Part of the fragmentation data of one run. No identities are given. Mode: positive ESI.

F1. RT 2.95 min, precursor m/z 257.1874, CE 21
# > 33 %
257.1876
# 8–33 %
80.9478, 86.9812, 115.8962, 195.0119

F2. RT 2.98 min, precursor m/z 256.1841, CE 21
# > 33 %
256.1843
# 8–33 %
194.0094
# ≤ 8 %
80.9479, 102.0912

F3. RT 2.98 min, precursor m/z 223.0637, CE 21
# > 33 %
223.0634
# 8–33 %
207.0326
# ≤ 8 %
62.9462, 130.9898, 149.0237, 156.0444, 164.9197, 184.1617, 197.9217, 203.0852

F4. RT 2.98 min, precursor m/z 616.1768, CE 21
# > 33 %
616.1744
# 8–33 %
117.0904
# ≤ 8 %
126.0344, 204.9326, 270.8809

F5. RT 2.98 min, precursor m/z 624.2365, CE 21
# > 33 %
211.2227, 221.0842, 239.0954, 279.9370, 295.1028, 313.7480, 369.1219, 387.3260, 624.2366

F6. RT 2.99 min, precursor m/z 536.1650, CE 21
# > 33 %
299.0614, 536.1630
# 8–33 %
80.9480, 87.0556

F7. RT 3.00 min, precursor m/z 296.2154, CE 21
# > 33 %
203.0851, 207.1852, 296.2154
# 8–33 %
125.1073

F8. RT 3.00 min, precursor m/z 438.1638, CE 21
# > 33 %
203.0850
# 8–33 %
59.9394, 140.0251, 169.1285, 216.1526, 236.7890, 270.7843, 279.3203

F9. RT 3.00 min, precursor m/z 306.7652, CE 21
# > 33 %
80.9478
# 8–33 %
53.0439, 58.0628, 69.9767, 138.1159, 186.0428, 252.9190, 306.7648

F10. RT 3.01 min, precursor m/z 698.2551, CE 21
# > 33 %
221.0844, 698.2534
# 8–33 %
149.0444, 175.2059, 225.0427, 295.1016, 299.0612, 369.1207, 381.8210, 480.2526

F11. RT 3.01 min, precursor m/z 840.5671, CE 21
# > 33 %
840.5674
# 8–33 %
197.2419, 279.8204, 325.8081

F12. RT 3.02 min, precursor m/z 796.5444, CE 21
# > 33 %
796.5433
# 8–33 %
89.0598, 133.0861, 162.1650, 203.0709, 286.7823, 382.8426, 498.0116, 779.5156

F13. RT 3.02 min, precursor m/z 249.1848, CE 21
# > 33 %
80.9479, 249.1841
# 8–33 %
106.9859, 107.9852, 132.8625, 153.9014, 161.0956, 245.7278

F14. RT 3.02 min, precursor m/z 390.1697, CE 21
# > 33 %
306.0178, 390.1700
# 8–33 %
57.9439, 80.0200, 118.1304, 127.0008, 149.0228, 261.7100, 268.0963, 305.0175, 309.9291, 369.8485

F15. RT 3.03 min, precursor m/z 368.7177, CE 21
# > 33 %
80.9480, 82.9449, 140.0744, 211.1384, 287.9096, 310.7606, 322.1835, 333.2159

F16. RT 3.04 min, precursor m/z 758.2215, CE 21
# > 33 %
758.2217
# 8–33 %
203.0859, 281.0506, 299.0617, 355.0709, 359.0298, 415.0362, 429.0885, 503.1081
# ≤ 8 %
149.0449, 167.0556, 221.0847, 239.0951, 341.0191

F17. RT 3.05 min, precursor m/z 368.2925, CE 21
# > 33 %
80.9479, 203.0850, 310.7597
# 8–33 %
82.9449, 105.9620, 181.0082, 189.8541

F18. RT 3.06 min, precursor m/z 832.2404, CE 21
# > 33 %
355.0695, 832.2407
# 8–33 %
239.0949, 281.0524, 299.0616, 415.0365
# ≤ 8 %
97.0519, 194.8650, 261.8218, 285.0097, 341.0185, 359.0299, 433.1941, 498.6655

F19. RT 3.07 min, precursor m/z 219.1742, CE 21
# > 33 %
219.1743
# ≤ 8 %
58.9620, 90.9992, 118.8355, 146.9195

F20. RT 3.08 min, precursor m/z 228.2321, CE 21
# > 33 %
228.2321
# ≤ 8 %
52.3642, 65.3229, 70.6723, 79.4332, 82.8071, 89.6846, 147.2946

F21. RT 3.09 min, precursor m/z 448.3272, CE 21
# > 33 %
88.1119
# 8–33 %
80.9478, 206.1988, 288.9910

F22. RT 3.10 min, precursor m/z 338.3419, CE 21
# > 33 %
338.3422
# 8–33 %
83.2506, 91.3198, 95.5920, 98.0775, 142.3789, 145.1238, 198.6492, 240.3318, 243.6465

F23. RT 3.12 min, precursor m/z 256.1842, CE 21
# > 33 %
256.1842
# 8–33 %
194.0094
# ≤ 8 %
80.9478, 88.0757

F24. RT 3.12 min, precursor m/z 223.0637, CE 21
# > 33 %
223.0637
# ≤ 8 %
71.0716, 134.1171, 149.0234, 149.0309, 207.0326

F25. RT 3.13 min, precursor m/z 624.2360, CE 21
# > 33 %
176.9339, 178.7841, 221.0842, 225.0424, 239.0948, 248.0640, 284.9210, 294.3324, 567.7578, 624.2343

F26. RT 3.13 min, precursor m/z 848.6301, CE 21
# > 33 %
848.6299
# 8–33 %
114.1194, 117.0909, 166.0814, 189.1818, 219.1099, 265.7249, 423.8581, 571.5378

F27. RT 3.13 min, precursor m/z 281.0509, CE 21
# > 33 %
281.0515
# 8–33 %
65.8834, 66.8874, 143.9543, 191.2148, 249.0147, 250.2527

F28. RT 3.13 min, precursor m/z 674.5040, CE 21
# > 33 %
80.9478, 674.5052
# 8–33 %
71.0211, 93.9619, 101.9238, 146.0137, 308.2568, 445.7925, 491.1884, 502.0110

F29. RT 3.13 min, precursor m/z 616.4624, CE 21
# > 33 %
72.9184, 79.0318, 83.0849, 93.1062, 137.8432, 173.7846, 248.2193, 267.1534, 381.6942, 485.2696, 520.7799, 533.0603, 616.4627

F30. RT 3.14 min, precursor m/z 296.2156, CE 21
# > 33 %
203.0851, 207.1852, 296.2155
# 8–33 %
125.1073, 281.0520
# ≤ 8 %
73.8769, 248.8731

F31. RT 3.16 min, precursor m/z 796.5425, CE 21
# > 33 %
796.5424
# 8–33 %
89.0599, 96.0439, 133.0860, 149.0957, 364.9223

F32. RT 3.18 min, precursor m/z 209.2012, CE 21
# > 33 %
209.2015
# ≤ 8 %
125.0961, 149.0235, 177.1656, 194.1208, 203.0855

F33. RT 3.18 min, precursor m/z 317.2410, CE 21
# > 33 %
90.0791, 102.1279, 299.1625

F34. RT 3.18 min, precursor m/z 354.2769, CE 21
# > 33 %
67.9517, 73.0466, 77.9168, 84.0470, 90.9126, 91.0574, 203.0856, 238.7857, 271.2953, 271.9940

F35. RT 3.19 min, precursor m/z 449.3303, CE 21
# > 33 %
88.1121, 149.1603, 157.2031, 257.8145, 318.0638

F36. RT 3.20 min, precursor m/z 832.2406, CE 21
# > 33 %
355.0698, 832.2401
# 8–33 %
221.0847, 239.0948, 281.0505, 299.0618
# ≤ 8 %
93.0153, 141.0703, 149.0445, 253.9437, 359.0284, 625.0339, 716.4822

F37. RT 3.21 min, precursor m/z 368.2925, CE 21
# > 33 %
80.9480, 90.9667
# 8–33 %
122.1506

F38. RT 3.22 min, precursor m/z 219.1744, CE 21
# > 33 %
219.1742
# ≤ 8 %
61.9687, 129.0223, 163.9890

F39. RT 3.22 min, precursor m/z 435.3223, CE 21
# > 33 %
74.0965, 76.0813, 86.0908, 94.9663, 104.0189, 126.9764

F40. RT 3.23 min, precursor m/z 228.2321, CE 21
# > 33 %
228.2321
# ≤ 8 %
51.6522, 51.8929, 55.4762, 68.3331, 68.9383, 70.5186, 76.6822, 84.7610, 95.2723, 96.7822, 224.6306

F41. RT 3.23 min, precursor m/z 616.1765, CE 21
# > 33 %
616.1764
# ≤ 8 %
67.8943, 72.9108, 139.9235, 175.1328

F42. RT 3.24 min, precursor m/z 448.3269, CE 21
# > 33 %
88.1122
# 8–33 %
70.0789, 98.0483, 172.9200

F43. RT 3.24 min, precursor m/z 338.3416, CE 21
# > 33 %
338.3419
# 8–33 %
52.2918, 63.9449, 69.3924, 145.3830

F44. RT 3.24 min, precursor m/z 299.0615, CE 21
# > 33 %
203.0858
# 8–33 %
76.8918, 257.8535, 299.0619

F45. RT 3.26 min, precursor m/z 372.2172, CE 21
# > 33 %
50.0351, 141.1380, 151.1696, 247.7568, 356.0710

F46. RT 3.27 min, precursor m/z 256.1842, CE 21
# > 33 %
256.1843
# 8–33 %
194.0095
# ≤ 8 %
88.0759

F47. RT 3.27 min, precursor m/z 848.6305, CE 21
# > 33 %
203.0850, 848.6315
# 8–33 %
146.1442, 175.1319, 247.1752, 360.6846, 534.6121, 720.2231

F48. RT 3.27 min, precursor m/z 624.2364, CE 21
# > 33 %
221.0851, 239.0950, 295.1026, 624.2356
# 8–33 %
89.8715, 138.1530, 159.0356, 169.0160, 303.9000, 307.2663, 312.6949, 383.2878, 414.9869, 457.5108

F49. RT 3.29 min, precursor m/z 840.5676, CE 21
# > 33 %
202.0779, 840.5686
# 8–33 %
103.9882, 158.8542, 192.0129, 203.0840, 277.2190, 280.2577, 339.1392, 461.4133, 464.8537

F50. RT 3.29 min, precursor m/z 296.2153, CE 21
# > 33 %
125.1074, 202.0774, 207.1854, 296.2159
# 8–33 %
101.8664, 121.0028, 235.9254, 238.0190, 281.0518
# ≤ 8 %
182.0317, 203.0837

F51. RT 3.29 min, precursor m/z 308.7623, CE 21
# > 33 %
80.9478, 82.9449, 202.0779
# 8–33 %
66.8939, 143.9495, 203.0844

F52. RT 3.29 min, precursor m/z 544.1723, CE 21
# > 33 %
202.0781
# 8–33 %
110.0610, 142.9407, 175.1550, 197.1296, 203.0837, 229.9390

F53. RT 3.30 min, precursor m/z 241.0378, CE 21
# > 33 %
102.1279, 202.0779
# 8–33 %
55.9111, 70.0025, 73.0477, 127.1149, 183.8322, 203.0856

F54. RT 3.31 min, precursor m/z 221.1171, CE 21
# > 33 %
202.0778, 221.1175
# ≤ 8 %
114.0757, 161.0959

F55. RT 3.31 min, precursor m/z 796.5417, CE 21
# > 33 %
202.0772, 796.5425
# 8–33 %
133.0861, 203.0851, 212.9985, 222.8989, 232.0280, 245.8781, 372.7359, 534.1976, 604.4579

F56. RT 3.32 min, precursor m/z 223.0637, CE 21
# > 33 %
223.0639
# ≤ 8 %
149.0235, 207.0329, 209.8852

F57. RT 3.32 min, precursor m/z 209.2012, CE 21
# > 33 %
209.2018
# 8–33 %
202.0782
# ≤ 8 %
132.0680, 149.0235, 191.1802, 203.0824

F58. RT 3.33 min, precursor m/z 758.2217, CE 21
# > 33 %
758.2207
# 8–33 %
203.0854, 281.0514, 299.0618, 355.0690, 359.0283, 415.0366, 429.0874, 503.1058
# ≤ 8 %
149.0446, 167.0550, 221.0841, 239.0954, 341.0182

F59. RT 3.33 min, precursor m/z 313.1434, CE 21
# > 33 %
281.0505, 299.0612
# 8–33 %
65.9697, 75.8881, 80.9477, 225.8842, 237.0155

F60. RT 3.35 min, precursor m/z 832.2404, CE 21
# > 33 %
355.0700, 832.2394
# 8–33 %
281.0515, 299.0624, 359.0280
# ≤ 8 %
149.0446, 221.0842, 239.0946, 246.2370, 256.0390, 285.0090, 415.0367, 457.7066, 629.1655

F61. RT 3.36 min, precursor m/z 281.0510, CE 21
# > 33 %
203.0856, 281.0514
# 8–33 %
56.0208, 180.8158

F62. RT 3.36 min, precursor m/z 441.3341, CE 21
# > 33 %
203.0853, 441.3339
# 8–33 %
59.9813, 114.0722, 276.2698

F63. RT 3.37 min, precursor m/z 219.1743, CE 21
# > 33 %
219.1743
# ≤ 8 %
69.9373, 100.9236, 214.7741

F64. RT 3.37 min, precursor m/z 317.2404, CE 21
# > 33 %
203.0857
# 8–33 %
102.1275, 150.8833, 191.7744

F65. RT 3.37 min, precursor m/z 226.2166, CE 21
# > 33 %
226.2166
# 8–33 %
133.0549, 137.8250, 154.1592, 203.0694, 221.9232

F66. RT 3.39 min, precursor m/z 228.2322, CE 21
# > 33 %
228.2322
# ≤ 8 %
103.9742, 166.1497

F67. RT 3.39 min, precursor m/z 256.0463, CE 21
# > 33 %
194.0092, 256.0459
# 8–33 %
88.0757

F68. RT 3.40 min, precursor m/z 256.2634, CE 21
# > 33 %
256.2633
# ≤ 8 %
88.0757, 194.0090

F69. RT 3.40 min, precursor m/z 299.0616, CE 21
# > 33 %
283.0479, 299.0621
# 8–33 %
226.9956, 281.0518

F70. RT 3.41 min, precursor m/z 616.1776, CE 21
# > 33 %
616.1761
# 8–33 %
75.0150, 126.0347, 174.2104, 494.9740
# ≤ 8 %
132.1755, 165.0406

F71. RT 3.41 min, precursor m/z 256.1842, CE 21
# > 33 %
256.1843
# 8–33 %
194.0092
# ≤ 8 %
88.0757

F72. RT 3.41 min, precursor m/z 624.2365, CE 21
# > 33 %
80.9478, 116.0793, 221.0845, 239.0951, 295.1029, 298.8721, 347.9358, 369.1206, 388.2020, 404.7820, 624.2344
# 8–33 %
332.0496

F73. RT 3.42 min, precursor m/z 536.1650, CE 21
# > 33 %
291.9789, 299.0603, 415.0369, 536.1647

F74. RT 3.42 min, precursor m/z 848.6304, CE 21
# > 33 %
202.0774, 848.6308
# 8–33 %
114.0468, 117.0912, 265.2277, 329.8563

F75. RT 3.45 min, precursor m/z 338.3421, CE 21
# > 33 %
338.3420
# 8–33 %
65.9451, 82.0483, 91.8939, 247.1850

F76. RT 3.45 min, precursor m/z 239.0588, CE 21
# > 33 %
102.1277
# 8–33 %
57.0092, 133.0648, 154.0396

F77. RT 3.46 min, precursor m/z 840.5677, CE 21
# > 33 %
202.0780, 840.5670
# 8–33 %
100.9182, 115.0566, 167.1214, 203.0823, 493.4648, 586.4779

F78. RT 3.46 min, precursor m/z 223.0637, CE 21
# > 33 %
223.0636
# ≤ 8 %
149.0232, 154.0548, 207.0326

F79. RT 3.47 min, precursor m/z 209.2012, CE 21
# > 33 %
209.2013
# ≤ 8 %
54.0207, 75.9048, 149.0234, 207.1460

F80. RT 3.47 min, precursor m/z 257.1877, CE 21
# > 33 %
203.0857, 257.1879
# 8–33 %
66.0389, 80.9481, 121.9807

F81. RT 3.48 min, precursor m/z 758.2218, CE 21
# > 33 %
758.2207
# 8–33 %
239.0944, 281.0510, 299.0614, 355.0694, 359.0292, 415.0376, 429.0870, 503.1078
# ≤ 8 %
149.0449, 167.0557, 221.0842, 225.0421, 341.0193

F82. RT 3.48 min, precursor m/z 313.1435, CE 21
# > 33 %
80.9480, 281.0507, 299.0613
# 8–33 %
124.9619, 206.9252, 231.1127, 246.0870, 261.7433, 269.2424

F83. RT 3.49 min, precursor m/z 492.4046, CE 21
# > 33 %
102.1277
# 8–33 %
184.0734

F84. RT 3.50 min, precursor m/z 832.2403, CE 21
# > 33 %
355.0694, 832.2385
# 8–33 %
221.0848, 239.0948, 285.0089, 299.0621, 359.0295, 415.0364
# ≤ 8 %
92.0129, 149.0443, 172.0182, 281.0510, 429.0892, 568.6141

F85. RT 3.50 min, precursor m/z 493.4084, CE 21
# > 33 %
102.1278, 184.0736, 203.0852
# 8–33 %
116.0355, 211.0674, 236.2647, 239.2652

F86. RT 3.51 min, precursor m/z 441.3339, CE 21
# > 33 %
203.0856, 441.3336
# 8–33 %
66.9485, 237.2371

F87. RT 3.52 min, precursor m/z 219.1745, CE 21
# > 33 %
219.1743
# ≤ 8 %
75.8983, 76.9132, 136.9112, 163.8896, 184.1458, 192.0436, 211.9180, 217.1072

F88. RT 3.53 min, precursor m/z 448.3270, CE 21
# > 33 %
88.1121
# 8–33 %
102.1416, 103.1378, 141.8705, 153.1916

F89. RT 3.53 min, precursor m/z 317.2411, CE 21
# > 33 %
102.1278, 246.8024

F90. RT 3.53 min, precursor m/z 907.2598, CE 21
# > 33 %
907.2577
# 8–33 %
122.0597, 146.9749, 217.7626, 340.2627, 342.8969, 416.0515, 429.0859, 434.4946, 434.7442, 730.8992

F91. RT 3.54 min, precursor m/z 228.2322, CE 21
# > 33 %
228.2322
# 8–33 %
203.0850
# ≤ 8 %
63.0169, 93.8639

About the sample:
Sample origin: Homo sapiens; human cytomegalovirus
Acquired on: Thermo Orbitrap Exploris 240
Preparation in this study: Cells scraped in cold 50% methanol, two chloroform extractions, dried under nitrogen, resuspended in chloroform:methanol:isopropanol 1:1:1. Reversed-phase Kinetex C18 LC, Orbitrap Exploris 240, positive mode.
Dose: 100 ug/mL
Treatment: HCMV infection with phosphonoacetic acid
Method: positive mode, reversed phase C18
Strain: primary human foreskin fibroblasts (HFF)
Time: 72 hours post infection
Material: cultured primary fibroblast cells
Study: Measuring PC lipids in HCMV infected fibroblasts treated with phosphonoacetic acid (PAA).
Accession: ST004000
